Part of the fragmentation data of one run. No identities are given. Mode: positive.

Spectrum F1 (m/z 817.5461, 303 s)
{817.5435[100] / 688.3923[48] / 744.4556[24] / 219.1739[20] / 632.3260[18] / 800.5205[13] / 526.2904[12] / 470.2314[9] / 163.1111[5] / 364.1879[5] / 576.2696[4] / 346.1739[2] / 505.2305[2]}

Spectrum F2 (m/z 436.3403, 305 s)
{436.3467[100] / 149.0238[48] / 391.2912[42] / 391.2744[18] / 419.3083[17] / 395.0981[9] / 279.1553[7] / 377.1381[6] / 419.3282[6] / 167.0394[5] / 419.2498[5] / 261.1432[4] / 377.1116[4] / 85.1043[3] / 127.1529[3] / 113.1288[3] / 261.0504[2] / 167.0304[2]}

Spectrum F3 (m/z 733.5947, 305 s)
{675.5420[100] / 733.5924[24] / 184.0728[22]}

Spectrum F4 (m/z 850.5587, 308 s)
{573.4850[100] / 385.2769[61] / 351.2893[61] / 833.5190[50] / 667.5211[24] / 791.5270[18] / 577.5192[18] / 184.0739[16] / 792.6008[16] / 832.5795[14] / 832.6050[12] / 597.3606[11] / 792.5124[9] / 815.4847[8] / 791.5051[7] / 815.5117[5] / 667.5455[4] / 832.5495[4] / 700.4736[4] / 220.1763[3]}

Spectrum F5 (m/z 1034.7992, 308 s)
{697.5417[100] / 1034.8025[68] / 697.4749[27] / 697.5051[21] / 700.4979[7] / 679.5139[7]}

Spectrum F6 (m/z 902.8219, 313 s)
{902.8157[100] / 603.5320[69] / 844.5197[11] / 625.5134[9] / 844.6001[3] / 885.7682[2] / 624.5111[2]}

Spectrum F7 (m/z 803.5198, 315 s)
{339.2885[100] / 385.2721[41] / 184.0716[33] / 785.5081[24] / 413.2635[21] / 785.5823[6] / 311.2371[5] / 185.0757[4]}

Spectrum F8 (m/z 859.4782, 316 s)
{859.4786[100] / 503.1847[22] / 599.4985[11] / 801.6182[3] / 457.2179[2] / 385.2741[2] / 801.5480[2] / 475.2225[2] / 377.3002[2] / 457.1957[2] / 783.5737[2] / 521.2160[2] / 184.0721[1] / 367.1919[1] / 728.5291[1] / 521.1950[1] / 842.5446[1] / 800.6155[1] / 799.5376[1]}

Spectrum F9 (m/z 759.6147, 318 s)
{701.5548[100] / 184.0730[20] / 759.6071[14] / 699.5328[11] / 574.4870[10] / 364.2908[4] / 363.2892[3]}

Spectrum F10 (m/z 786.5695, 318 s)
{786.5647[100] / 728.5198[66] / 184.0726[15] / 645.5460[13] / 627.5306[3]}

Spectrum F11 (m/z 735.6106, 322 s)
{677.5574[100] / 550.4894[79] / 184.0722[28] / 549.4867[8] / 339.2911[8] / 340.2928[7]}

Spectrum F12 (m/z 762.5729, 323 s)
{704.5212[100] / 762.5710[30] / 184.0735[14] / 621.5404[5]}

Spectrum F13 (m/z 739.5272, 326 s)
{550.4862[100] / 726.5023[13] / 549.4850[11] / 722.5035[11] / 730.5373[7] / 680.4379[5] / 184.0720[5] / 598.4819[5] / 731.5348[4]}

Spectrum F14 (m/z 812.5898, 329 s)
{754.5372[100] / 627.5197[21] / 184.0728[13] / 623.5015[7] / 626.5209[3]}

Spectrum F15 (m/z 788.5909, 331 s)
{730.5364[100] / 788.5889[24] / 184.0735[14]}

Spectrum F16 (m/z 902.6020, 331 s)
{625.5178[100] / 885.5461[18] / 339.2888[5]}

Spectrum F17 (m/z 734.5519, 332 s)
{734.5501[100] / 549.4849[29] / 184.0716[14] / 186.0775[4] / 185.0748[3] / 313.2720[1] / 187.0799[1]}

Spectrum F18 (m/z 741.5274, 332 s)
{741.5234[100] / 730.5367[51] / 682.4547[10] / 693.4428[9] / 184.0734[8] / 558.4560[5] / 569.4509[5] / 731.5402[2] / 146.9830[2]}

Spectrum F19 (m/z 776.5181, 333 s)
{718.5358[100] / 371.1011[47] / 355.0692[42] / 184.0736[26] / 429.0880[25] / 445.1211[23] / 341.0197[20] / 281.0508[19] / 503.1095[17] / 741.1968[16] / 593.4586[15] / 717.4457[13] / 223.0647[7] / 266.9994[7] / 731.5419[7] / 297.0808[7] / 519.1367[5] / 389.1124[4] / 730.5416[4]}

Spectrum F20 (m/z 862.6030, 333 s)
{804.5502[100] / 862.5963[28] / 184.0725[11]}

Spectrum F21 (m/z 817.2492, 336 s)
{339.2896[100] / 800.5522[81] / 363.2877[80] / 364.2921[80] / 340.2928[78] / 730.5363[78] / 782.5431[29] / 219.1749[20] / 744.4559[16] / 184.0724[13] / 364.1894[10] / 337.2753[8] / 308.1237[8] / 366.3072[7] / 628.5416[7] / 759.5508[7] / 688.3967[7] / 758.5335[6] / 764.5210[5] / 392.3253[5] / 311.2578[5] / 312.2687[5] / 526.3033[4] / 526.2772[4] / 338.2713[4] / 470.2393[3]}

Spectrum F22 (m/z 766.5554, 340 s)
{766.5501[100] / 339.2892[76] / 313.2733[74] / 749.5342[36] / 731.5250[10] / 184.0731[8] / 577.5191[6] / 625.5114[5] / 752.5192[4] / 713.5159[3] / 341.3058[2]}

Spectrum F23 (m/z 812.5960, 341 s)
{627.5232[100] / 626.5182[39] / 754.5318[23] / 625.5189[13] / 339.2901[6] / 340.2931[5] / 184.0720[3] / 795.5223[3]}

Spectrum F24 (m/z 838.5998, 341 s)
{780.5529[100] / 838.6016[37] / 184.0736[10]}

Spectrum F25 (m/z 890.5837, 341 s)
{613.5163[100] / 890.5780[29] / 873.5483[29] / 391.3177[19] / 385.2734[11] / 832.5699[5] / 327.2902[4]}

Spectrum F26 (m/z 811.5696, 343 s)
{626.5212[100] / 625.5182[14] / 339.2892[6] / 340.2920[3]}

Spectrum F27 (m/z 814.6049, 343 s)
{756.5518[100] / 814.6016[27] / 184.0729[12]}

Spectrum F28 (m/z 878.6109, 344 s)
{601.5148[100] / 861.5458[19] / 860.6022[14] / 536.5011[9] / 377.3040[7] / 387.2850[6] / 313.2758[5] / 518.4868[3]}

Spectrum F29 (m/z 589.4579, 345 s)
{589.4615[100] / 59.0625[12] / 536.4708[5] / 313.2726[3] / 314.2682[2]}

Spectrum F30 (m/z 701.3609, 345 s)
{184.0732[100] / 560.4613[35] / 560.4922[9] / 559.4760[8] / 683.5222[5] / 683.5536[4] / 666.5131[4]}

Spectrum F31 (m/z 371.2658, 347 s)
{362.2526[100] / 162.9485[83] / 354.3781[57] / 264.2645[53] / 362.2691[46] / 111.0478[18] / 362.7672[17] / 129.0509[15] / 147.0702[11] / 118.9182[9] / 239.1512[7] / 101.0598[4]}

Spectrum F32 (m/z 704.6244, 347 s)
{184.0728[100] / 185.0754[40] / 686.5651[23] / 702.3304[10] / 125.0002[10] / 184.9628[7] / 86.0980[4]}

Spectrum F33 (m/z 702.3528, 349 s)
{184.0724[100] / 561.4877[25] / 371.0995[13] / 685.5473[12] / 547.4766[9] / 560.4764[7] / 685.5668[5] / 184.0959[4]}

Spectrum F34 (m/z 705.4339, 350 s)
{184.0735[100] / 185.0766[51] / 186.0782[24] / 687.5689[9] / 703.3323[4] / 125.0003[4]}

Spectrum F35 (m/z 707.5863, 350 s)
{184.0734[100] / 185.0759[47] / 705.2875[10] / 125.0005[7] / 86.0982[3]}

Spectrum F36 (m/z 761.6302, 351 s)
{703.5723[100] / 184.0734[26] / 576.5078[23]}

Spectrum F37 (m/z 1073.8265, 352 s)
{1073.8221[100] / 707.5380[13] / 730.5255[8] / 704.5546[8] / 728.5164[7] / 706.5558[5] / 198.0858[3] / 757.5742[3] / 722.5287[3] / 184.0739[1] / 703.5809[1]}

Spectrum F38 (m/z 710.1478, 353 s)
{184.0719[100] / 185.0760[42] / 186.0782[37] / 707.5401[8] / 187.0788[7] / 124.9992[4] / 708.5333[4]}

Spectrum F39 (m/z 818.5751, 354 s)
{818.5695[100] / 339.2888[28] / 365.3045[28] / 801.5596[14] / 184.0729[14] / 783.5519[3] / 629.5484[2]}

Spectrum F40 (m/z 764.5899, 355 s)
{706.5388[100] / 623.5040[19] / 184.0739[18] / 579.5227[6]}

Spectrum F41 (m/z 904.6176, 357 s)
{627.5344[100] / 887.5639[17] / 339.2893[5]}

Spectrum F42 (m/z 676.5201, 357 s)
{535.4719[100] / 184.0770[12] / 641.4948[4] / 299.2593[3]}

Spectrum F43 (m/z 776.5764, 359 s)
{776.5697[100] / 635.5026[33] / 184.0733[11] / 718.5393[4] / 591.5258[2] / 577.5175[2] / 732.5630[1] / 732.5358[1] / 340.2912[1] / 718.6005[1] / 339.2885[1]}

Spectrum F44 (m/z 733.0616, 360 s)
{184.0740[100] / 185.0765[9] / 125.0011[8] / 86.0988[4]}

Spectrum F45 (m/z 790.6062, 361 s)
{732.5527[100] / 790.6035[18] / 184.0743[14] / 369.3516[5]}

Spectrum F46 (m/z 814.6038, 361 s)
{756.5459[100] / 629.5384[77] / 628.5407[13] / 184.0742[12] / 673.5167[10] / 627.5350[5]}

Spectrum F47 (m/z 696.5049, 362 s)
{361.2744[100] / 336.2304[48] / 555.4791[33] / 679.4451[11] / 484.2761[9] / 678.4813[7] / 238.2535[5] / 287.2473[4] / 484.2950[4] / 269.2203[4] / 251.2332[4] / 203.1777[4]}

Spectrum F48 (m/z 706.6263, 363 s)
{184.0735[100] / 185.0765[28] / 125.0004[4] / 704.3392[4]}

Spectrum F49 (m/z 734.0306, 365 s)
{184.0731[100] / 185.0763[21] / 124.9997[5]}

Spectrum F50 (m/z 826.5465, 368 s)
{627.5311[100] / 641.5499[26] / 341.3034[9] / 184.0738[8]}

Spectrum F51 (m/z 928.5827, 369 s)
{928.5916[100] / 625.5151[40] / 910.5839[11] / 844.5540[9] / 892.5561[7] / 832.5879[6] / 874.5607[3] / 651.5408[2] / 892.5896[2] / 844.5176[2] / 783.5852[1] / 339.2838[1]}

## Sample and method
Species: Homo sapiens
Strain: HuH-7 Lok
Material: cultured hepatoma cells
Method: positive mode QTOF lipidomics
Treatment: oleic acid 200 uM
Time: 24 h
Medium: delipidated serum DMEM
Genotype: PPP1R3B knockdown (shRNA 2640)
Study: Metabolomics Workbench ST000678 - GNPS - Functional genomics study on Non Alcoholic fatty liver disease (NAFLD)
